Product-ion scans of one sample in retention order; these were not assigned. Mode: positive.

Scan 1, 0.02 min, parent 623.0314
mz = [393.970, 413.977, 415.972, 455.986, 475.990, 477.991, 540.006, 541.009, 558.018, 623.032]
i = [27, 15, 17, 20, 20, 44, 98, 15, 33, 100]

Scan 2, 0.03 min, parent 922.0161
mz = [447.119, 644.018, 789.991, 922.022]
i = [3, 4, 4, 100]

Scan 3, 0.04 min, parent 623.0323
mz = [331.953, 393.970, 413.977, 455.984, 475.993, 477.990, 540.006, 541.005, 558.016, 623.031]
i = [12, 16, 15, 17, 24, 34, 99, 11, 35, 100]

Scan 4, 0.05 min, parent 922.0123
mz = [247.081, 268.940, 337.968, 574.011, 790.003, 922.023]
i = [3, 3, 3, 3, 4, 100]

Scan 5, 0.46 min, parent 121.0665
mz = [95.059, 96.070, 97.062, 97.074, 99.032, 103.040, 103.053, 107.053, 109.071, 110.977]
i = [33, 76, 16, 14, 14, 13, 21, 31, 100, 14]

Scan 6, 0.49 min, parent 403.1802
mz = [124.085, 138.049, 150.051, 166.100, 170.091, 178.097, 180.065, 198.075, 224.100, 319.138]
i = [100, 21, 29, 21, 79, 32, 39, 19, 87, 24]

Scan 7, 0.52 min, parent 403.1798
mz = [124.085, 138.056, 166.095, 170.090, 174.072, 178.093, 194.092, 224.102, 285.089, 319.136]
i = [63, 14, 18, 100, 16, 16, 16, 57, 10, 16]

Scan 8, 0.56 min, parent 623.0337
mz = [393.970, 413.978, 415.970, 455.986, 475.996, 477.987, 540.008, 541.008, 558.014, 623.031]
i = [29, 15, 14, 28, 22, 34, 100, 13, 29, 87]

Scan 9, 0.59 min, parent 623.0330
mz = [331.953, 393.971, 413.978, 415.971, 455.985, 475.991, 477.987, 540.005, 558.015, 623.034]
i = [16, 27, 20, 16, 24, 24, 38, 100, 34, 100]

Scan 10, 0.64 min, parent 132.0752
mz = [103.054, 128.052, 130.065]
i = [13, 3, 100]

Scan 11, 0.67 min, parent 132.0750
mz = [103.054, 130.063]
i = [25, 100]

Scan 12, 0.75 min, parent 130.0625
mz = [103.049, 128.048, 130.064]
i = [28, 6, 100]

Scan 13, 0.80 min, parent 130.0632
mz = [103.048, 124.081, 130.064]
i = [12, 5, 100]

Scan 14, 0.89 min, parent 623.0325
mz = [331.953, 393.972, 413.975, 415.973, 455.987, 475.995, 477.989, 540.006, 558.016, 623.033]
i = [15, 23, 17, 13, 23, 27, 38, 100, 34, 84]

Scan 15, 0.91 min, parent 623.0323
mz = [393.970, 413.974, 415.973, 455.988, 475.992, 477.992, 540.006, 541.008, 558.012, 623.032]
i = [26, 15, 15, 26, 26, 40, 100, 13, 35, 83]

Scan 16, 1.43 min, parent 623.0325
mz = [393.969, 413.978, 415.970, 455.987, 475.994, 477.986, 540.006, 541.011, 558.016, 623.032]
i = [21, 18, 15, 21, 19, 34, 100, 13, 31, 85]

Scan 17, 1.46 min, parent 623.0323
mz = [331.953, 393.969, 413.979, 455.989, 475.993, 477.989, 540.006, 541.005, 558.017, 623.030]
i = [15, 28, 16, 23, 26, 48, 100, 15, 36, 95]

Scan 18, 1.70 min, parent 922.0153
mz = [175.115, 285.092, 586.989, 644.909, 677.977, 922.016]
i = [6, 6, 3, 3, 6, 100]

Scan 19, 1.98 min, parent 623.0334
mz = [331.951, 393.970, 413.974, 415.971, 455.989, 475.990, 477.987, 540.006, 558.016, 623.033]
i = [12, 23, 17, 13, 25, 24, 37, 100, 37, 83]

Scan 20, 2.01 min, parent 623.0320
mz = [331.955, 393.968, 413.975, 415.974, 455.988, 475.996, 477.988, 540.004, 558.018, 623.030]
i = [16, 26, 14, 15, 23, 26, 38, 100, 42, 83]

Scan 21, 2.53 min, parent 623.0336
mz = [393.970, 413.972, 415.970, 455.989, 475.991, 477.990, 540.005, 541.006, 558.016, 623.033]
i = [22, 13, 13, 16, 22, 37, 100, 12, 33, 97]

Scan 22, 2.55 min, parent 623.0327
mz = [331.954, 393.969, 413.977, 415.975, 455.988, 475.996, 477.992, 540.007, 558.014, 623.033]
i = [10, 22, 15, 12, 23, 22, 39, 100, 29, 87]

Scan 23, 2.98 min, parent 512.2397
mz = [126.020, 187.109, 197.132, 208.064, 333.189, 333.221, 335.228, 353.242, 460.201, 460.242]
i = [78, 32, 16, 100, 36, 19, 40, 19, 20, 17]

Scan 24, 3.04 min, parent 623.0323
mz = [393.969, 413.976, 415.974, 455.987, 475.994, 477.990, 540.006, 541.013, 558.015, 623.032]
i = [21, 12, 14, 19, 20, 43, 100, 13, 33, 87]

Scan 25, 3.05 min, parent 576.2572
mz = [126.016, 148.007, 337.213, 343.206, 344.186, 344.210, 361.202, 362.216, 574.223, 576.257]
i = [9, 5, 5, 21, 8, 10, 6, 5, 18, 100]

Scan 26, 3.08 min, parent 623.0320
mz = [393.970, 413.977, 415.976, 455.987, 475.996, 477.989, 540.005, 541.008, 558.016, 623.033]
i = [23, 14, 13, 20, 23, 38, 100, 13, 35, 92]

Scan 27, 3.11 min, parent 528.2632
mz = [126.018, 187.108, 195.114, 208.062, 211.108, 333.221, 349.214, 351.230, 476.248, 494.255]
i = [33, 22, 19, 100, 22, 47, 25, 48, 30, 22]

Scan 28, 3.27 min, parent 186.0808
mz = [95.053, 109.070, 110.071, 122.068, 124.087, 127.034, 136.083, 156.074, 157.071, 182.093]
i = [7, 6, 100, 5, 18, 4, 5, 52, 4, 4]

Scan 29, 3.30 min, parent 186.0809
mz = [95.062, 108.041, 110.071, 111.077, 112.034, 124.088, 136.052, 140.055, 156.075, 157.079]
i = [13, 8, 100, 6, 6, 16, 5, 5, 46, 5]

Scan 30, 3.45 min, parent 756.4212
mz = [124.085, 170.092, 178.096, 194.091, 195.123, 223.118, 224.102, 225.105, 241.128, 242.131]
i = [5, 10, 2, 2, 4, 3, 27, 3, 100, 13]

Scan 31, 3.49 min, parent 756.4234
mz = [124.085, 170.089, 194.095, 195.124, 223.118, 224.103, 225.107, 227.113, 241.127, 242.132]
i = [4, 11, 2, 4, 4, 35, 3, 11, 100, 13]

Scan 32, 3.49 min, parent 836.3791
mz = [124.085, 170.092, 194.093, 195.124, 223.121, 224.103, 225.104, 241.128, 242.131, 243.132]
i = [2, 6, 1, 2, 2, 15, 2, 100, 12, 1]

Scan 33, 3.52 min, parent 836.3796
mz = [124.086, 170.094, 223.120, 224.101, 241.128, 242.131, 255.114, 301.119, 335.237, 460.250]
i = [4, 5, 2, 18, 100, 12, 2, 8, 3, 2]

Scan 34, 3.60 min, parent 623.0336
mz = [393.970, 413.976, 415.975, 455.986, 475.993, 477.988, 540.004, 541.011, 558.018, 623.031]
i = [24, 15, 15, 22, 26, 40, 100, 14, 34, 98]

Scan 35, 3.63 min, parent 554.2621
mz = [148.003, 516.222, 517.223, 518.235, 519.242, 534.233, 535.240, 536.246, 552.241, 554.254]
i = [52, 58, 22, 44, 24, 86, 48, 83, 100, 77]

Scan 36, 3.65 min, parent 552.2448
mz = [148.004, 500.219, 516.219, 518.226, 520.243, 534.233, 535.227, 536.237, 537.254, 552.241]
i = [42, 42, 30, 41, 21, 73, 24, 65, 22, 100]

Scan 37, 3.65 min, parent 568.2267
mz = [208.066, 337.250, 462.256, 484.236, 518.226, 520.262, 536.238, 550.211, 552.234, 568.224]
i = [10, 14, 24, 18, 12, 16, 14, 17, 22, 100]

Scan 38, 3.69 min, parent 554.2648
mz = [500.217, 518.222, 519.232, 534.204, 536.234, 537.159, 537.243, 538.244, 552.229]
i = [16, 26, 9, 8, 100, 6, 35, 12, 40]

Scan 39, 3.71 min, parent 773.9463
mz = [337.250, 338.253, 462.265, 463.269, 464.266, 480.276, 481.281, 498.286, 499.290, 516.297]
i = [16, 4, 100, 30, 9, 43, 13, 29, 9, 11]

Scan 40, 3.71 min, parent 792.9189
mz = [337.250, 462.265, 463.269, 464.265, 480.275, 481.280, 498.288, 500.215, 518.226, 554.246]
i = [18, 100, 30, 8, 31, 11, 15, 14, 6, 7]

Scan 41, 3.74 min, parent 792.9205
mz = [337.251, 462.265, 463.269, 464.266, 480.274, 481.277, 498.289, 500.216, 518.221, 554.248]
i = [25, 100, 41, 9, 33, 9, 13, 12, 5, 10]

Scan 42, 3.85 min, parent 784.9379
mz = [337.250, 462.264, 463.268, 480.277, 481.282, 498.285, 502.257, 520.271, 538.281, 539.282]
i = [20, 100, 33, 39, 12, 20, 9, 22, 84, 26]

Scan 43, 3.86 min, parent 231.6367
mz = [108.007, 126.020, 144.092, 147.115, 157.100, 159.116, 185.136, 199.143, 212.153, 213.167]
i = [16, 100, 13, 12, 19, 27, 14, 19, 16, 21]

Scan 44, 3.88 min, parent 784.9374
mz = [337.253, 462.266, 463.270, 464.266, 480.276, 481.279, 498.289, 520.272, 538.279, 539.282]
i = [19, 100, 30, 10, 37, 10, 21, 25, 90, 29]

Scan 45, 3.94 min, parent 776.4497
mz = [337.251, 338.254, 462.265, 463.269, 464.267, 480.276, 481.279, 498.287, 499.289, 516.297]
i = [18, 5, 100, 31, 10, 50, 16, 26, 8, 10]

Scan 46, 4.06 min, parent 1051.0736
mz = [462.263, 463.263, 480.276, 481.277, 498.286, 499.291, 516.298, 538.283, 546.250, 1031.600]
i = [100, 25, 98, 37, 99, 34, 47, 85, 34, 28]

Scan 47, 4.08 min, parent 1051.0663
mz = [462.266, 463.270, 480.277, 481.277, 498.287, 499.287, 516.300, 538.282, 539.282, 1031.601]
i = [89, 37, 100, 38, 91, 33, 47, 99, 32, 26]

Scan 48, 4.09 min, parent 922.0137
mz = [126.024, 337.248, 403.162, 403.187, 462.205, 462.258, 463.269, 464.263, 480.284, 922.014]
i = [3, 3, 2, 2, 3, 14, 4, 3, 5, 100]

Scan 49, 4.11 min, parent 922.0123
mz = [175.994, 182.081, 337.240, 462.266, 463.275, 480.244, 480.282, 498.298, 677.978, 922.013]
i = [2, 3, 3, 14, 5, 2, 8, 5, 2, 100]

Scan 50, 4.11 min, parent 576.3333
mz = [126.021, 208.062, 213.166, 227.143, 319.245, 337.251, 338.254, 462.268, 463.271, 480.279]
i = [12, 20, 13, 14, 17, 49, 13, 100, 33, 16]

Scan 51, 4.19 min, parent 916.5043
mz = [162.019, 179.046, 205.160, 280.174, 401.207, 402.215, 462.208, 462.264, 463.272, 480.274]
i = [52, 47, 13, 15, 100, 21, 12, 47, 15, 17]

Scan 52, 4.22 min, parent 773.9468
mz = [337.251, 338.254, 462.265, 463.269, 464.268, 480.275, 481.280, 498.286, 499.290, 516.298]
i = [17, 5, 100, 29, 9, 54, 17, 30, 9, 11]

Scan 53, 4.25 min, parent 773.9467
mz = [337.250, 462.265, 463.269, 464.266, 480.276, 481.280, 482.277, 498.287, 499.291, 516.297]
i = [18, 100, 31, 8, 54, 16, 5, 27, 9, 10]

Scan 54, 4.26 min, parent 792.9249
mz = [337.250, 462.264, 463.266, 464.262, 480.278, 481.280, 498.283, 500.212, 520.273, 538.279]
i = [26, 100, 24, 9, 42, 16, 16, 10, 11, 37]

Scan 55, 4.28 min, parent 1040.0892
mz = [462.266, 480.279, 481.279, 498.288, 516.298, 530.250, 538.279, 539.285, 1031.594, 1032.595]
i = [64, 74, 21, 68, 43, 28, 100, 27, 42, 21]

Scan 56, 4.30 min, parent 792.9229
mz = [337.249, 462.266, 463.266, 480.276, 481.282, 498.284, 500.218, 520.269, 538.279, 539.288]
i = [19, 100, 29, 45, 15, 19, 11, 11, 37, 11]

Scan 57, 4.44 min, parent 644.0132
mz = [143.085, 337.258, 462.269, 554.197, 554.247, 555.177, 555.242, 562.153, 572.251, 644.014]
i = [6, 6, 9, 18, 100, 7, 20, 6, 21, 10]

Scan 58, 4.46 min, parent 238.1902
mz = [111.079, 124.048, 126.030, 126.065, 139.071, 140.072, 149.021, 168.172, 210.197, 238.191]
i = [5, 19, 5, 31, 75, 9, 5, 13, 21, 100]

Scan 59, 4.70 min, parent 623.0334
mz = [393.970, 413.977, 415.970, 455.986, 475.993, 477.991, 540.006, 541.009, 558.016, 623.031]
i = [24, 14, 13, 21, 24, 43, 100, 13, 36, 96]

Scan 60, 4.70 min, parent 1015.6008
mz = [337.252, 462.266, 463.268, 464.279, 465.284, 480.277, 481.279, 482.290, 498.282, 499.292]
i = [16, 100, 28, 62, 19, 39, 13, 12, 18, 9]

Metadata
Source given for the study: animalia
Acquired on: maXis
Preparation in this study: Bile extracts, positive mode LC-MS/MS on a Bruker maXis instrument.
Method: positive mode LC-MS/MS, maXis
Material: bile
Study: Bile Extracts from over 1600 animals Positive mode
